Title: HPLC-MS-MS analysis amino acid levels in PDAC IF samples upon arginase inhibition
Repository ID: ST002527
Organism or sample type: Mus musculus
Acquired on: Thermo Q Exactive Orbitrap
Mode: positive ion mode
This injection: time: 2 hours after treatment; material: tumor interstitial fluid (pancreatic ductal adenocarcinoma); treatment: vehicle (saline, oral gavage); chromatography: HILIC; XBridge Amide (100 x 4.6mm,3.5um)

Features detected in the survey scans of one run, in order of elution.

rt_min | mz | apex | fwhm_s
5.89 | 122.5469 | 3.5e4 | 22
5.89 | 116.8907 | 3.4e4 | 16
5.89 | 281.0892 | 2.9e4 | 7
5.92 | 386.2893 | 1.9e5 | 9
5.92 | 338.2318 | 1.6e5 | 9
5.92 | 266.1958 | 1.4e5 | 12
5.92 | 429.2953 | 1.2e5 | 9
5.92 | 178.1588 | 9.0e4 | 7
5.92 | 388.3049 | 9.0e4 | 6
5.92 | 301.1866 | 7.1e4 | 10
5.92 | 443.3216 | 7.0e4 | 7
5.92 | 288.2276 | 6.6e4 | 7
5.92 | 152.0704 | 5.8e4 | 12
5.92 | 165.1133 | 5.7e4 | 29
5.92 | 462.7414 | 4.9e4 | 9
5.92 | 253.1519 | 4.9e4 | 6
5.92 | 302.1206 | 4.7e4 | 7
5.92 | 139.9145 | 4.6e4 | 15
5.92 | 318.0943 | 4.2e4 | 7
5.92 | 220.1176 | 3.8e4 | 7
5.92 | 410.2891 | 3.4e4 | 9
5.92 | 302.2430 | 3.1e4 | 10
5.94 | 246.2060 | 5.5e5 | 12
5.94 | 188.9460 | 4.3e5 | 12
5.94 | 172.9722 | 4.3e5 | 12
5.94 | 274.1832 | 3.7e5 | 7
5.94 | 153.0899 | 3.6e5 | 10
5.94 | 262.2009 | 2.6e5 | 19
5.94 | 384.2736 | 2.0e5 | 6
5.94 | 480.2770 | 1.7e5 | 12
5.94 | 174.1850 | 1.2e5 | 7
5.94 | 155.0869 | 1.1e5 | 19
5.94 | 474.2899 | 1.0e5 | 10
5.94 | 168.1129 | 1.0e5 | 9
5.94 | 232.9932 | 9.1e4 | 12
5.94 | 338.1912 | 8.6e4 | 7
5.94 | 478.3993 | 8.5e4 | 7
5.94 | 286.2484 | 7.9e4 | 13
5.94 | 498.2867 | 7.2e4 | 12
5.94 | 484.7543 | 7.1e4 | 10
